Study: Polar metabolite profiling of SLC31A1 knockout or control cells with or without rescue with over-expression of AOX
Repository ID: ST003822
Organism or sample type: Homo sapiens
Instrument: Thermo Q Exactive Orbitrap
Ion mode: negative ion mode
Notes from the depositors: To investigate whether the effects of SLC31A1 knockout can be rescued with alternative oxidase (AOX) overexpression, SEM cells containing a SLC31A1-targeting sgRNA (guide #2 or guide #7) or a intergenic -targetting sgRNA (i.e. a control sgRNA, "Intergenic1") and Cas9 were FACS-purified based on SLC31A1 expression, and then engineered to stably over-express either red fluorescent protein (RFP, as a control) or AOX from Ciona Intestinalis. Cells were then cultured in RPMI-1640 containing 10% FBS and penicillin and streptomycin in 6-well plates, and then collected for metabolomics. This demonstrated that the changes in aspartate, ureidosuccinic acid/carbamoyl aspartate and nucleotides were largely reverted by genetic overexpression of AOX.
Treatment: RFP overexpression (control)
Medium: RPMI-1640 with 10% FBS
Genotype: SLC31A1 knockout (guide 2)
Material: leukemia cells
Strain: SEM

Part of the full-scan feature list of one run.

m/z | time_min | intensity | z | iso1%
129.039 | 10.00 | 8.1e4 | - | -
449.074 | 10.00 | 7.5e4 | - | -
201.004 | 10.02 | 7.5e5 | - | -
96.977 | 10.02 | 2.0e5 | - | -
755.081 | 10.02 | 1.9e5 | - | -
181.062 | 10.02 | 1.6e5 | - | -
163.031 | 10.02 | 1.4e5 | - | -
154.003 | 10.02 | 1.3e5 | - | -
189.021 | 10.02 | 1.3e5 | - | -
207.005 | 10.02 | 1.2e5 | - | -
142.015 | 10.02 | 1.2e5 | - | -
377.035 | 10.02 | 1.0e5 | - | -
310.989 | 10.02 | 7.5e4 | - | -
634.047 | 10.04 | 3.7e5 | 1 | 24
479.085 | 10.04 | 1.3e5 | - | -
456.993 | 10.05 | 1.6e5 | 1 | 11
531.051 | 10.05 | 1.2e5 | - | -
289.069 | 10.05 | 1.2e5 | - | -
656.027 | 10.05 | 1.1e5 | - | -
128.007 | 10.05 | 8.7e4 | - | -
134.025 | 10.05 | 7.1e4 | - | -
123.999 | 10.07 | 1.5e6 | - | -
437.019 | 10.07 | 7.0e5 | 1 | 17
193.008 | 10.07 | 2.0e5 | - | -
251.041 | 10.07 | 1.9e5 | - | -
598.104 | 10.07 | 1.7e5 | - | -
77.013 | 10.07 | 1.3e5 | - | -
283.068 | 10.07 | 1.3e5 | - | -
152.036 | 10.07 | 1.2e5 | - | -
118.030 | 10.07 | 1.1e5 | - | -
593.101 | 10.07 | 1.0e5 | - | -
452.993 | 10.07 | 9.5e4 | - | -
263.089 | 10.09 | 1.9e5 | - | -
438.983 | 10.09 | 1.8e5 | - | -
459.002 | 10.09 | 8.9e4 | - | -
228.997 | 10.10 | 4.6e5 | 1 | 7
76.012 | 10.10 | 3.2e5 | - | -
118.999 | 10.10 | 2.2e5 | - | -
549.094 | 10.10 | 1.1e5 | - | -
118.051 | 10.10 | 7.7e4 | - | -
343.078 | 10.12 | 9.1e4 | - | -
112.988 | 10.12 | 4.5e5 | - | -
207.025 | 10.12 | 1.5e5 | - | -
154.003 | 10.12 | 1.3e5 | - | -
143.072 | 10.12 | 7.1e4 | - | -
455.086 | 10.14 | 7.9e4 | - | -
458.040 | 10.15 | 1.5e5 | - | -
112.004 | 10.15 | 8.2e4 | - | -
325.078 | 10.15 | 7.5e4 | - | -
128.035 | 10.17 | 1.4e6 | - | -
302.052 | 10.17 | 2.6e5 | - | -
262.057 | 10.17 | 1.3e5 | - | -
555.064 | 10.17 | 1.3e5 | - | -
347.041 | 10.19 | 5.1e5 | - | -
399.058 | 10.20 | 1.5e5 | - | -
107.999 | 10.20 | 9.5e4 | - | -
232.046 | 10.20 | 9.2e4 | - | -
84.009 | 10.20 | 9.2e4 | - | -
127.004 | 10.22 | 1.1e6 | - | -
197.995 | 10.22 | 1.9e5 | - | -
171.103 | 10.22 | 9.2e4 | - | -
257.982 | 10.24 | 2.9e5 | - | -
103.004 | 10.25 | 9.4e5 | - | -
337.042 | 10.25 | 6.8e5 | 1 | 11
112.988 | 10.25 | 3.8e5 | - | -
385.027 | 10.25 | 2.8e5 | - | -
407.008 | 10.25 | 1.6e5 | - | -
408.087 | 10.25 | 1.3e5 | - | -
205.036 | 10.25 | 1.1e5 | - | -
175.033 | 10.25 | 9.2e4 | - | -
114.056 | 10.25 | 8.4e4 | - | -
366.069 | 10.25 | 7.3e4 | - | -
258.062 | 10.25 | 7.2e4 | - | -
172.025 | 10.27 | 5.5e5 | - | -
78.959 | 10.27 | 5.3e5 | - | -
86.025 | 10.27 | 5.2e5 | - | -
369.032 | 10.27 | 1.3e5 | - | -
105.015 | 10.27 | 9.1e4 | - | -
108.992 | 10.27 | 8.0e4 | - | -
355.016 | 10.29 | 1.4e5 | - | -
88.988 | 10.30 | 5.8e5 | - | -
362.006 | 10.30 | 5.1e5 | - | -
106.023 | 10.30 | 4.2e5 | - | -
431.084 | 10.30 | 4.0e5 | 1 | 22
198.986 | 10.30 | 2.4e5 | - | -
376.021 | 10.30 | 1.5e5 | - | -
107.024 | 10.30 | 1.5e5 | - | -
463.074 | 10.30 | 1.4e5 | - | -
129.039 | 10.30 | 1.3e5 | - | -
527.070 | 10.30 | 1.2e5 | 1 | 29
229.012 | 10.30 | 1.2e5 | - | -
337.090 | 10.30 | 1.0e5 | - | -
294.084 | 10.30 | 9.4e4 | - | -
185.987 | 10.30 | 9.3e4 | - | -
387.042 | 10.30 | 7.3e4 | - | -
175.018 | 10.30 | 7.2e4 | - | -
407.084 | 10.32 | 5.8e5 | - | -
233.031 | 10.32 | 1.1e5 | - | -
127.004 | 10.32 | 8.9e5 | - | -
187.025 | 10.32 | 2.1e5 | - | -
198.061 | 10.32 | 8.7e4 | - | -
284.042 | 10.32 | 7.3e4 | - | -
459.079 | 10.34 | 1.8e5 | - | -
365.017 | 10.34 | 9.2e4 | - | -
395.028 | 10.35 | 9.2e5 | 1 | 16
322.045 | 10.35 | 4.4e5 | - | -
197.996 | 10.35 | 2.0e5 | - | -
154.003 | 10.35 | 1.6e5 | - | -
350.037 | 10.35 | 1.3e5 | - | -
247.027 | 10.35 | 1.1e5 | - | -
279.072 | 10.35 | 1.1e5 | - | -
271.046 | 10.35 | 9.3e4 | - | -
262.952 | 10.35 | 8.7e4 | - | -
329.052 | 10.35 | 8.6e4 | - | -
151.051 | 10.35 | 8.3e4 | - | -
170.010 | 10.35 | 7.9e4 | - | -
396.972 | 10.35 | 7.9e4 | - | -
189.052 | 10.35 | 7.3e4 | - | -
361.023 | 10.37 | 2.8e5 | 1 | 17
112.988 | 10.37 | 4.0e5 | - | -
389.074 | 10.37 | 1.2e5 | - | -
153.992 | 10.37 | 1.2e5 | - | -
292.068 | 10.37 | 8.1e4 | - | -
224.980 | 10.37 | 7.7e4 | - | -
174.947 | 10.37 | 7.7e4 | - | -
198.004 | 10.37 | 7.6e4 | - | -
443.036 | 10.37 | 7.3e4 | - | -
71.014 | 10.40 | 4.2e5 | - | -
259.023 | 10.40 | 3.1e5 | - | -
176.936 | 10.40 | 2.1e5 | - | -
197.979 | 10.40 | 1.7e5 | - | -
263.944 | 10.40 | 9.2e4 | - | -
333.060 | 10.42 | 5.9e5 | 1 | 13
295.068 | 10.42 | 5.5e5 | - | -
421.063 | 10.42 | 1.4e5 | - | -
465.091 | 10.42 | 1.3e5 | 1 | 44
509.060 | 10.42 | 8.2e4 | - | -
319.012 | 10.42 | 1.1e6 | 1 | 12
261.949 | 10.42 | 9.7e5 | - | -
461.058 | 10.42 | 7.6e5 | 1 | 23
273.073 | 10.42 | 7.6e5 | 1 | 11
303.036 | 10.42 | 7.0e5 | 1 | 14
88.988 | 10.42 | 6.7e5 | - | -
348.026 | 10.42 | 4.7e5 | - | -
318.016 | 10.42 | 3.1e5 | - | -
275.022 | 10.42 | 2.8e5 | - | -
243.063 | 10.42 | 2.6e5 | - | -
394.032 | 10.42 | 2.3e5 | - | -
507.044 | 10.42 | 1.9e5 | - | -
181.060 | 10.42 | 1.9e5 | - | -
194.947 | 10.42 | 1.9e5 | - | -
481.065 | 10.42 | 1.7e5 | - | -
333.029 | 10.42 | 1.3e5 | - | -
356.063 | 10.42 | 1.1e5 | - | -
231.015 | 10.42 | 1.1e5 | - | -
133.055 | 10.42 | 1.1e5 | - | -
125.995 | 10.42 | 1.0e5 | - | -
451.054 | 10.42 | 1.0e5 | - | -
433.063 | 10.42 | 8.4e4 | - | -
522.977 | 10.42 | 7.6e4 | - | -
365.037 | 10.42 | 7.6e4 | - | -
154.996 | 10.42 | 7.4e4 | - | -
134.025 | 10.42 | 7.2e4 | - | -
345.059 | 10.44 | 5.3e5 | 1 | 16
127.004 | 10.45 | 8.9e5 | - | -
521.116 | 10.45 | 1.8e5 | - | -
133.009 | 10.45 | 1.7e5 | - | -
133.019 | 10.45 | 1.2e5 | - | -
215.033 | 10.45 | 1.1e5 | - | -
115.040 | 10.45 | 8.4e4 | - | -
299.016 | 10.45 | 8.3e4 | - | -
272.041 | 10.45 | 7.9e4 | - | -
296.071 | 10.45 | 7.8e4 | - | -
221.060 | 10.45 | 7.4e4 | - | -
143.035 | 10.45 | 7.2e4 | - | -
283.057 | 10.45 | 7.2e4 | - | -
323.063 | 10.48 | 8.8e5 | - | -
380.065 | 10.48 | 7.9e5 | 1 | 20
259.046 | 10.48 | 2.3e5 | - | -
279.036 | 10.48 | 2.1e5 | - | -
347.003 | 10.48 | 2.0e5 | - | -
257.031 | 10.48 | 1.9e5 | - | -
239.077 | 10.48 | 1.5e5 | - | -
213.041 | 10.48 | 1.5e5 | - | -
153.990 | 10.48 | 1.3e5 | - | -
179.048 | 10.48 | 1.1e5 | - | -
179.065 | 10.48 | 1.0e5 | - | -
395.064 | 10.48 | 9.9e4 | - | -
174.041 | 10.48 | 9.9e4 | - | -
101.061 | 10.48 | 8.3e4 | - | -
521.059 | 10.48 | 7.9e4 | - | -
150.002 | 10.48 | 7.7e4 | - | -
280.983 | 10.48 | 7.4e4 | - | -
392.016 | 10.50 | 1.1e6 | - | -
537.054 | 10.50 | 4.3e5 | 1 | 26
379.069 | 10.50 | 2.0e5 | - | -
539.070 | 10.50 | 1.7e5 | - | -
168.991 | 10.50 | 1.5e6 | - | -
161.046 | 10.50 | 1.0e6 | - | -
275.041 | 10.50 | 6.2e5 | 1 | 12
